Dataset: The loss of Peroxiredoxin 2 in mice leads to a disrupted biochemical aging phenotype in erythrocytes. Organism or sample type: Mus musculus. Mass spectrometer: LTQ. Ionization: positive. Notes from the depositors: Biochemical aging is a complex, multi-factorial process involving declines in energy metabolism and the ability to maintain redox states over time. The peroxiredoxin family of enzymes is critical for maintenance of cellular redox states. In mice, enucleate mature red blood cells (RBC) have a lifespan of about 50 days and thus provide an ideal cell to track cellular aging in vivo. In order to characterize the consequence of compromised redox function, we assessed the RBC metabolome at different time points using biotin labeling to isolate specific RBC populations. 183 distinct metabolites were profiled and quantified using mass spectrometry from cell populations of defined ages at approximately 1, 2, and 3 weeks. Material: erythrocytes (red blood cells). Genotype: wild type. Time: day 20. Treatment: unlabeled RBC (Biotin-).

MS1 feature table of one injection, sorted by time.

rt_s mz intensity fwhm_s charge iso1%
352 259.2 1.1e4 13 - -
352 928.3 1.1e4 5 - -
352 293.3 1.1e4 2 - -
352 917.6 1.1e4 3 - -
352 231.1 1.1e4 6 - -
352 546.3 1.0e4 4 - -
352 878.4 8.9e3 3 - -
352 105.1 7.9e3 9 - -
352 867.6 4.1e4 3 - -
352 806.7 2.7e4 3 - -
352 822.6 2.5e4 2 - -
352 866.5 2.0e4 2 - -
352 926.4 1.8e4 6 - -
352 381.4 1.7e4 5 - -
352 929.1 1.7e4 6 1 59
352 820.6 1.6e4 2 - -
352 235.1 1.5e4 11 - -
352 515.5 1.5e4 3 - -
352 649.4 1.5e4 4 - -
352 577.4 1.3e4 5 - -
352 519.5 1.2e4 5 - -
352 132.3 1.2e4 5 - -
352 242.2 1.1e4 4 - -
352 518.2 9.2e3 2 - -
352 673.9 8.2e3 3 - -
352 348.1 7.3e3 3 - -
352 579.5 4.4e4 2 - -
352 510.2 3.1e4 4 1 47
352 478.1 2.4e4 1 - -
352 542.3 1.6e4 5 - -
352 863.8 1.6e4 4 - -
352 254.2 1.6e4 10 - -
352 189.1 1.3e4 8 - -
352 626.3 1.3e4 4 - -
352 535.6 1.3e4 3 - -
352 363.5 1.2e4 2 - -
352 572.4 1.1e4 6 - -
352 513.4 1.0e4 3 - -
352 889.1 7.1e3 5 - -
353 557.4 3.4e4 2 - -
353 466.3 2.5e4 4 1 31
353 897.2 1.6e4 2 - -
353 880.5 1.3e4 5 - -
353 312.2 8.5e3 3 - -
353 886.8 8.0e3 3 - -
353 801.6 5.1e4 3 - -
353 825.9 3.8e4 3 - -
353 436.3 3.1e4 3 - -
353 422.2 2.8e4 2 - -
353 503.4 2.7e4 3 - -
353 520.4 1.9e4 2 - -
353 823.7 1.3e4 4 - -
353 849.5 1.2e4 3 - -
353 663.5 1.1e4 5 - -
353 341.5 9.5e3 3 - -
354 404.6 3.7e4 2 - -
354 794.8 2.2e4 3 - -
354 862.4 1.5e4 4 - -
354 745.5 9.3e3 2 - -
354 963.5 7.5e3 5 - -
354 824.9 4.4e4 3 - -
354 405.3 2.0e4 6 - -
354 770.3 1.8e4 7 - -
354 818.6 1.4e4 4 - -
354 439.4 1.2e4 2 - -
354 877.6 8.2e3 3 - -
354 350.4 7.9e3 3 - -
355 406.4 5.5e4 3 - -
355 793.6 1.5e4 2 - -
355 929.5 8.7e3 2 - -
355 475.4 8.5e3 2 - -
355 686.1 8.3e3 2 - -
355 896.8 1.5e4 5 - -
356 481.3 7.2e3 4 - -
356 548.1 1.5e4 4 - -
356 955.4 1.4e4 5 - -
356 289.2 1.0e4 3 - -
356 769.4 3.2e4 9 - -
356 387.4 2.3e4 4 - -
356 336.5 1.5e4 4 - -
357 956.0 1.9e4 3 - -
357 796.9 1.3e4 2 - -
357 270.9 1.2e4 4 - -
357 644.1 1.0e4 2 - -
357 833.4 8.0e3 2 - -
357 367.1 1.8e4 2 - -
357 177.1 1.7e4 16 - -
357 941.1 1.6e4 2 - -
357 415.4 1.4e4 2 - -
357 829.7 1.1e4 2 - -
357 321.3 1.1e4 2 - -
357 233.4 1.1e4 2 - -
357 318.2 7.4e3 4 - -
357 305.1 7.0e3 3 - -
358 717.4 3.9e4 7 1 36
358 837.6 1.8e4 3 - -
358 404.5 1.6e4 2 - -
358 245.2 1.3e4 3 - -
358 479.3 1.1e4 4 - -
358 771.7 1.1e4 3 - -
358 251.2 1.1e4 3 - -
358 191.2 9.8e3 3 - -
358 221.1 9.3e3 2 - -
358 424.2 8.8e3 3 - -
358 774.4 8.1e3 4 - -
358 947.1 7.7e3 3 - -
358 305.4 7.3e3 4 - -
358 368.4 1.6e4 5 - -
358 477.8 1.5e4 5 - -
358 388.4 1.5e4 4 - -
358 216.3 1.3e4 2 - -
358 228.2 1.1e4 3 - -
358 331.1 1.1e4 2 - -
358 303.2 9.5e3 4 - -
358 270.2 8.4e3 4 - -
358 821.0 8.1e3 2 - -
358 248.1 7.3e3 2 - -
358 383.5 4.1e4 3 - -
358 652.4 2.0e4 2 - -
359 298.3 1.6e4 4 - -
359 507.7 1.5e4 3 - -
359 443.6 1.2e4 3 - -
359 213.2 1.2e4 1 - -
359 823.0 1.1e4 3 - -
359 259.2 8.0e3 4 - -
359 875.2 2.5e4 3 - -
359 796.5 2.3e4 3 - -
359 521.5 1.6e4 4 - -
359 690.1 1.5e4 2 - -
359 442.3 1.4e4 4 - -
360 762.4 4.1e4 3 - -
360 837.1 4.1e4 3 - -
360 859.0 2.8e4 5 - -
360 928.7 1.2e4 3 - -
360 733.5 9.7e3 2 - -
360 874.5 8.4e3 4 - -
360 591.7 7.5e3 5 - -
360 496.3 3.9e4 3 - -
360 832.5 3.1e4 3 - -
360 470.1 3.0e4 5 - -
360 153.2 1.4e4 5 - -
360 924.3 1.3e4 3 - -
360 891.9 8.2e3 4 - -
361 768.4 6.3e4 3 - -
361 427.3 6.0e4 2 - -
361 523.8 3.8e4 3 - -
361 719.9 3.4e4 4 - -
361 624.1 2.2e4 5 - -
361 848.2 1.8e4 6 - -
361 564.3 1.4e4 4 - -
361 650.2 9.1e3 4 - -
361 873.4 3.6e4 3 - -
361 846.5 2.4e4 3 - -
361 573.3 2.3e4 3 - -
361 889.2 2.2e4 3 - -
361 460.3 9.6e3 6 - -
361 586.4 2.6e4 2 - -
361 296.2 1.8e4 3 - -
361 526.4 1.4e4 7 - -
362 456.0 6.2e4 4 - -
362 497.3 1.8e4 2 - -
362 530.1 1.6e4 5 - -
362 371.4 8.0e3 2 - -
362 440.2 5.3e4 6 - -
362 757.2 5.2e4 2 - -
362 524.2 2.7e4 10 - -
362 479.4 2.6e4 2 - -
362 745.5 2.5e4 2 - -
362 823.5 2.2e4 6 - -
362 529.5 2.1e4 9 - -
362 547.3 1.3e4 6 - -
362 703.1 1.0e4 2 - -
363 364.5 5.8e4 3 - -
363 798.4 4.1e4 2 - -
363 365.5 2.5e4 4 - -
363 764.4 2.4e4 4 1 44
363 517.3 2.3e4 4 - -
363 529.1 1.9e4 3 - -
363 565.2 9.5e3 4 - -
363 660.2 2.3e4 2 - -
363 348.2 1.8e4 6 - -
363 851.6 1.7e4 3 - -
363 780.8 1.7e4 2 - -
363 118.2 9.2e3 3 - -
363 721.5 4.8e4 6 1 71
363 744.4 3.8e4 3 - -
363 336.5 3.7e4 2 - -
363 754.4 1.6e4 3 - -
363 838.9 1.6e4 3 - -
364 130.2 5.0e4 9 1 18
364 207.1 2.2e4 2 - -
364 544.4 2.1e4 3 - -
364 673.6 1.7e4 4 - -
364 672.7 1.7e4 7 - -
364 846.7 1.5e4 4 - -
364 729.0 1.5e4 3 - -
364 422.2 1.3e4 4 - -
364 430.3 1.1e4 2 - -
364 770.7 9.3e3 2 - -
364 781.6 2.3e4 2 - -
364 133.1 2.3e4 5 - -
364 172.3 2.2e4 2 - -
364 327.3 1.7e4 8 - -
364 281.4 1.5e4 3 - -
364 858.3 1.3e4 3 - -
364 778.4 1.1e4 6 - -
364 237.3 1.1e4 3 - -
364 535.7 9.6e3 2 - -
365 803.5 5.7e4 3 - -
365 722.9 3.1e4 5 - -
365 838.6 2.8e4 8 - -
365 701.2 2.7e4 4 - -
365 256.3 2.0e4 5 - -
365 387.3 1.8e4 5 - -
365 841.9 1.7e4 5 - -
365 856.6 1.7e4 3 - -
365 649.1 1.4e4 6 - -
365 489.3 1.1e4 3 - -
365 600.4 1.1e4 3 - -
365 642.7 1.0e4 3 - -
365 293.5 8.0e3 4 - -
365 812.7 4.3e4 6 - -
365 796.4 3.0e4 3 1 76
365 652.4 2.0e4 4 - -
365 847.7 2.0e4 3 - -
365 329.3 1.9e4 5 - -
365 762.0 1.5e4 3 - -
365 475.3 1.4e4 10 - -
365 863.4 1.4e4 4 - -
365 664.3 1.3e4 8 - -
365 983.6 1.3e4 4 - -
365 890.3 1.2e4 2 - -
365 543.4 1.1e4 9 - -
365 230.3 1.1e4 5 - -
365 437.5 1.0e4 6 - -
365 704.7 1.0e4 6 - -
365 696.3 9.5e3 3 - -
366 834.3 5.6e4 3 - -
366 844.2 2.9e4 5 - -
366 388.1 2.7e4 4 - -
366 437.0 2.7e4 5 - -
366 903.6 1.9e4 7 - -
366 868.3 1.9e4 6 - -
366 158.3 1.5e4 4 - -
366 843.8 4.4e4 5 1 39
366 842.6 3.2e4 6 - -
366 404.8 2.7e4 2 - -
366 306.2 2.6e4 3 - -
366 773.1 2.4e4 2 - -
366 361.4 2.1e4 6 - -
366 496.6 2.1e4 3 - -
366 483.6 2.1e4 3 - -
366 316.1 1.9e4 4 - -
366 301.0 1.7e4 2 - -
366 710.4 1.6e4 4 - -
366 254.0 1.4e4 5 - -
366 880.4 1.4e4 3 - -
366 452.2 1.3e4 5 - -
366 883.6 1.3e4 4 - -
366 357.3 1.2e4 4 - -
366 371.2 1.2e4 11 - -
366 549.5 1.1e4 4 - -
366 464.3 9.9e3 4 - -
366 677.3 9.4e3 4 - -
366 390.5 6.7e4 5 - -
366 824.8 5.8e4 7 - -
366 646.3 5.0e4 4 - -
366 467.9 4.8e4 4 - -
366 323.4 4.1e4 5 - -
366 839.5 3.1e4 3 - -
366 849.8 2.9e4 3 1 85
366 852.6 2.9e4 2 1 81
366 630.3 2.7e4 4 - -
366 822.5 2.6e4 7 - -
366 284.1 2.4e4 5 - -
366 344.1 2.3e4 6 - -
366 861.3 2.1e4 4 - -
366 702.4 2.1e4 4 - -
366 415.5 2.0e4 3 - -
366 610.0 2.0e4 7 1 62
366 295.3 1.8e4 5 - -
366 864.3 1.8e4 3 - -
366 912.7 1.7e4 3 - -
366 274.1 1.7e4 6 - -
366 783.2 1.4e4 2 - -
366 522.4 1.4e4 3 - -
366 521.4 1.4e4 4 - -
366 311.1 1.3e4 9 - -
366 458.3 1.1e4 3 - -
366 730.9 9.5e3 3 - -
366 934.3 8.3e3 4 - -
367 646.9 6.7e4 3 - -
367 738.3 5.4e4 3 1 54
367 578.3 3.1e4 6 - -
367 720.2 3.0e4 3 - -
367 240.2 2.9e4 6 - -
367 332.0 2.8e4 14 - -
367 308.2 2.6e4 4 - -
367 534.3 2.5e4 1 - -
367 491.2 2.5e4 4 - -
367 739.2 2.5e4 4 - -
367 896.1 2.4e4 1 - -
367 775.4 2.1e4 7 1 70
367 845.9 2.1e4 5 - -
367 470.2 2.0e4 8 - -
367 438.4 1.9e4 8 - -
367 914.4 1.8e4 5 - -
367 233.0 1.8e4 6 - -
367 520.2 1.8e4 6 - -
367 634.6 1.7e4 5 - -
367 645.2 1.6e4 3 - -
367 768.6 1.5e4 3 - -
367 519.1 1.2e4 3 - -
367 909.7 1.1e4 7 - -
367 500.1 1.1e4 2 - -
367 709.5 1.1e4 3 - -
367 457.2 1.0e4 7 - -
367 141.2 8.4e3 9 - -
367 200.1 6.9e4 12 - -
367 490.3 3.9e4 5 - -
367 382.3 3.4e4 8 - -
367 849.0 3.3e4 3 - -
367 259.1 2.7e4 4 - -
367 925.7 2.4e4 5 - -
367 450.2 2.4e4 8 - -
367 497.4 2.3e4 3 - -
367 363.1 2.2e4 6 - -
367 796.8 2.2e4 3 - -
367 482.0 2.2e4 2 - -
367 862.2 1.9e4 2 - -
367 791.4 1.9e4 4 - -
367 272.2 1.8e4 7 - -
367 644.0 1.8e4 4 - -
367 845.5 1.7e4 6 - -
367 715.6 1.7e4 4 - -
367 346.1 1.5e4 6 - -
367 917.5 1.4e4 4 - -
367 291.2 1.4e4 6 - -
367 249.3 1.4e4 8 - -
367 539.2 1.2e4 3 - -
367 537.2 1.2e4 6 - -
367 848.0 1.2e4 2 - -
367 870.5 1.1e4 4 - -
367 665.2 1.1e4 4 - -
367 681.5 6.4e4 3 1 40
367 223.0 5.9e4 14 - -
367 399.3 4.5e4 9 - -
367 332.9 3.3e4 4 - -
367 693.9 2.5e4 2 - -
367 504.3 2.4e4 4 - -
367 586.3 2.0e4 13 - -
367 320.0 1.9e4 3 - -
367 894.8 1.8e4 4 - -
367 315.2 1.8e4 5 - -
367 924.6 1.6e4 4 - -
367 866.2 1.5e4 4 - -
367 570.2 1.5e4 6 - -
367 631.0 1.5e4 4 - -
367 451.2 1.5e4 6 - -
367 378.3 1.4e4 11 - -
367 580.4 1.1e4 3 - -
368 329.9 6.2e4 14 - -
368 326.7 6.0e4 6 - -
368 659.4 3.2e4 3 - -
368 721.9 3.1e4 6 - -
368 367.3 2.6e4 17 - -
368 318.0 2.3e4 6 - -
368 897.8 2.3e4 4 - -
368 898.9 2.3e4 4 - -
368 285.1 2.2e4 2 - -
368 536.1 2.0e4 5 - -
368 352.3 1.6e4 7 - -
368 237.1 1.5e4 8 - -
368 224.0 5.9e4 22 - -
368 302.3 4.7e4 3 - -
368 356.2 4.2e4 14 - -
368 218.2 3.7e4 3 - -
368 774.3 3.7e4 5 - -
368 428.2 3.5e4 6 - -
368 703.1 3.0e4 4 - -
368 747.4 2.8e4 7 - -
368 896.5 2.5e4 5 - -
368 538.2 2.3e4 4 - -
368 692.1 2.2e4 3 - -
368 254.2 2.1e4 6 - -
368 654.7 2.1e4 4 - -
368 389.6 2.1e4 7 - -
368 290.2 1.9e4 12 - -
368 286.2 1.9e4 12 - -
368 884.2 1.6e4 4 - -
368 899.5 1.6e4 4 - -
368 692.7 1.6e4 3 - -
368 628.5 1.2e4 6 - -
368 514.3 9.8e3 5 - -
368 374.3 9.6e3 5 - -
369 637.5 5.0e4 3 - -
369 616.2 4.9e4 3 - -
369 328.0 4.3e4 4 - -
369 540.3 3.7e4 4 1 57
369 507.2 2.9e4 4 - -
